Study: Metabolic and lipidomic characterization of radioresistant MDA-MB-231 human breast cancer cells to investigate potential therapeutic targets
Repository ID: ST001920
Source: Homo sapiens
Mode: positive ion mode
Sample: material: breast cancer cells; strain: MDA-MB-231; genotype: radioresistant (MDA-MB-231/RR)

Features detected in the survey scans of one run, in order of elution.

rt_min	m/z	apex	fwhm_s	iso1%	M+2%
0.55	986.1	2.3e4	6	-	-
0.55	1034.9	2.2e4	8	-	-
0.55	1070.4	2.0e4	1	-	-
0.55	1042.0	1.9e4	8	-	-
0.55	509.0	1.8e4	2	-	-
0.55	834.1	3.3e4	5	-	-
0.55	774.7	2.9e4	14	-	-
0.55	615.2	2.0e4	1	-	-
0.55	703.0	1.9e4	3	-	-
0.55	594.0	1.8e4	1	-	-
0.55	702.3	1.7e4	4	-	-
0.55	684.2	2.7e4	6	-	-
0.55	810.7	2.4e4	5	-	-
0.55	896.5	2.3e4	0	-	-
0.55	832.2	2.2e4	3	-	-
0.55	848.5	1.9e4	2	-	-
0.55	1041.3	1.7e4	5	-	-
0.56	758.2	3.6e4	4	-	-
0.56	703.4	2.8e4	6	-	-
0.56	985.5	2.7e4	7	-	-
0.56	592.5	2.6e4	2	-	-
0.56	685.2	2.6e4	6	-	-
0.56	639.7	2.2e4	2	-	-
0.56	1043.5	1.7e4	1	84	-
0.56	617.0	1.6e4	6	-	-
0.56	615.0	3.1e4	1	-	-
0.56	808.4	2.6e4	2	-	-
0.56	799.7	2.5e4	4	-	-
0.56	782.9	2.1e4	2	-	-
0.56	778.2	1.7e4	5	-	-
0.56	782.6	3.2e4	4	-	-
0.56	732.1	2.8e4	1	-	-
0.56	768.6	2.6e4	4	66	-
0.56	576.3	2.4e4	8	-	-
0.56	1008.6	2.4e4	3	-	-
0.56	626.8	2.3e4	5	-	-
0.56	623.3	2.0e4	7	-	-
0.56	912.0	1.7e4	2	-	-
0.56	791.0	2.2e4	9	-	-
0.56	840.7	2.2e4	1	-	-
0.56	616.9	2.1e4	7	-	-
0.56	595.5	2.1e4	3	-	-
0.56	639.0	2.0e4	1	-	-
0.56	1043.7	1.9e4	4	75	-
0.56	614.2	1.9e4	7	-	-
0.56	812.2	1.8e4	8	-	-
0.56	596.2	2.1e4	4	-	-
0.56	1031.2	2.1e4	1	64	-
0.56	608.0	1.9e4	3	-	-
0.56	1169.5	1.9e4	6	79	-
0.56	562.8	1.7e4	1	-	-
0.57	832.9	2.7e4	2	-	-
0.57	671.0	2.4e4	2	67	-
0.57	987.2	1.8e4	3	-	-
0.57	1042.3	1.8e4	4	-	-
0.57	684.8	1.8e4	4	-	-
0.57	777.3	1.7e4	4	-	-
0.57	806.7	1.6e4	2	-	-
0.57	985.3	3.0e4	2	60	-
0.57	686.2	2.2e4	5	-	-
0.57	831.7	1.9e4	4	-	-
0.57	677.2	1.9e4	4	64	-
0.57	897.9	1.6e4	3	-	-
0.57	806.8	1.6e4	2	-	-
0.57	1168.4	2.0e4	8	-	-
0.57	835.9	1.7e4	12	-	-
0.57	1038.1	1.7e4	2	-	-
0.57	730.4	1.7e4	5	-	-
0.57	591.1	1.6e4	5	-	-
0.57	773.5	1.6e4	5	-	-
0.57	504.6	1.6e4	2	-	-
0.57	616.4	1.6e4	11	-	-
0.57	789.6	3.4e4	6	-	-
0.57	1037.4	2.6e4	9	49	-
0.57	985.7	2.6e4	2	-	-
0.57	782.4	2.2e4	4	-	-
0.57	577.7	2.2e4	6	-	-
0.57	797.4	1.9e4	4	-	-
0.57	792.5	1.9e4	8	-	-
0.57	734.1	1.7e4	2	-	-
0.57	522.9	1.6e4	3	-	-
0.57	579.0	3.4e4	5	-	-
0.57	610.0	3.0e4	4	-	-
0.57	759.5	2.7e4	5	-	-
0.57	775.1	2.7e4	6	-	-
0.57	911.5	1.7e4	1	-	-
0.57	639.1	1.7e4	1	-	-
0.58	592.5	2.5e4	6	-	-
0.58	407.5	1.9e4	2	-	-
0.58	746.8	1.7e4	1	-	-
0.58	1057.1	1.6e4	1	86	-
0.58	734.2	2.4e4	4	-	-
0.58	1036.5	1.9e4	1	-	-
0.58	735.0	1.9e4	1	-	-
0.58	756.5	1.8e4	1	-	-
0.58	764.3	1.6e4	3	-	-
0.58	944.8	1.6e4	2	-	-
0.58	580.2	1.6e4	6	-	-
0.58	607.1	1.9e4	12	-	-
0.58	1015.3	1.8e4	3	-	-
0.58	705.3	1.8e4	8	-	-
0.58	687.2	2.2e4	10	-	-
0.58	774.3	2.1e4	5	-	-
0.58	612.7	2.1e4	3	-	-
0.58	776.3	2.0e4	11	-	-
0.58	564.7	1.7e4	3	-	-
0.58	795.2	1.6e4	6	-	-
0.59	733.4	3.2e4	6	-	-
0.59	785.2	3.1e4	2	-	-
0.59	768.4	2.7e4	6	-	-
0.59	806.5	2.1e4	7	-	-
0.59	598.6	1.9e4	2	-	-
0.59	586.1	1.9e4	8	-	-
0.59	842.5	1.6e4	7	-	-
0.59	609.1	3.5e4	11	-	-
0.59	746.5	3.3e4	8	-	-
0.59	687.7	2.1e4	3	-	-
0.59	986.5	1.9e4	3	-	-
0.59	628.8	1.7e4	2	-	-
0.59	537.2	1.6e4	7	-	-
0.59	504.6	2.5e4	2	-	-
0.59	811.7	1.9e4	5	-	-
0.59	606.7	1.7e4	1	-	-
0.59	1168.5	2.2e4	5	-	-
0.59	730.5	1.9e4	4	-	-
0.59	805.5	1.9e4	2	-	-
0.59	825.8	1.8e4	1	-	-
0.59	896.7	3.2e4	6	-	-
0.59	613.2	2.5e4	9	-	-
0.59	671.7	1.8e4	1	-	-
0.59	943.6	1.7e4	1	-	-
0.60	805.3	2.9e4	7	-	-
0.60	625.5	2.3e4	3	-	-
0.60	1033.1	2.2e4	3	-	-
0.60	687.0	2.1e4	10	-	-
0.60	677.0	2.0e4	12	-	-
0.60	1044.5	1.7e4	1	-	-
0.60	984.8	1.7e4	6	-	-
0.60	815.4	3.1e4	1	-	-
0.60	814.9	2.8e4	10	-	-
0.60	823.0	2.4e4	10	-	-
0.60	747.5	2.2e4	4	-	-
0.60	751.3	1.9e4	2	-	-
0.60	745.4	1.9e4	3	-	-
0.60	706.4	1.8e4	1	-	-
0.60	566.5	1.6e4	1	-	-
0.60	734.6	3.2e4	10	-	-
0.60	626.5	2.1e4	1	-	-
0.60	794.4	1.7e4	5	-	-
0.60	686.1	1.7e4	3	-	-
0.60	815.2	2.8e4	9	-	-
0.60	759.5	2.4e4	3	-	-
0.60	795.5	1.7e4	4	-	-
0.60	485.2	1.7e4	2	-	-
0.60	509.0	1.7e4	1	-	-
0.60	703.0	1.6e4	0	-	-
0.60	576.3	3.3e4	1	-	-
0.60	585.2	3.0e4	11	-	-
0.60	611.5	2.6e4	7	-	-
0.60	1037.4	2.6e4	8	-	-
0.60	772.8	2.2e4	9	-	-
0.60	897.4	2.2e4	3	-	-
0.60	827.0	2.1e4	7	-	-
0.60	627.9	2.0e4	4	-	-
0.60	484.9	1.7e4	2	-	-
0.61	1035.0	3.2e4	3	86	-
0.61	591.9	2.5e4	4	-	-
0.61	748.7	2.4e4	4	58	-
0.61	1056.3	2.0e4	3	67	-
0.61	826.3	2.0e4	9	-	-
0.61	924.4	2.0e4	3	-	-
0.61	1008.4	1.9e4	3	-	-
0.61	746.1	1.8e4	2	-	-
0.61	1014.9	1.8e4	2	-	-
0.61	1040.2	1.7e4	2	-	-
0.61	812.9	1.6e4	2	-	-
0.61	895.4	3.1e4	2	-	-
0.61	799.9	3.0e4	1	-	-
0.61	508.7	2.9e4	3	-	-
0.61	624.9	2.6e4	7	-	-
0.61	744.5	2.4e4	9	-	-
0.61	704.5	2.3e4	4	-	-
0.61	706.5	2.2e4	7	-	-
0.61	806.2	2.0e4	9	-	-
0.61	831.4	2.0e4	2	-	-
0.61	707.6	2.0e4	4	-	-
0.61	1169.6	1.7e4	1	-	-
0.61	922.4	1.6e4	1	-	-
0.61	532.2	3.2e4	3	-	-
0.61	576.5	2.7e4	12	-	-
0.61	835.0	2.2e4	4	-	-
0.61	772.6	2.1e4	8	-	-
0.61	775.9	2.1e4	4	66	-
0.61	778.4	2.0e4	5	-	-
0.61	830.9	1.9e4	8	-	-
0.61	677.1	1.9e4	3	-	-
0.61	640.6	1.7e4	2	-	-
0.61	622.7	1.6e4	4	-	-
0.61	815.1	3.5e4	7	-	-
0.61	985.3	2.9e4	3	-	-
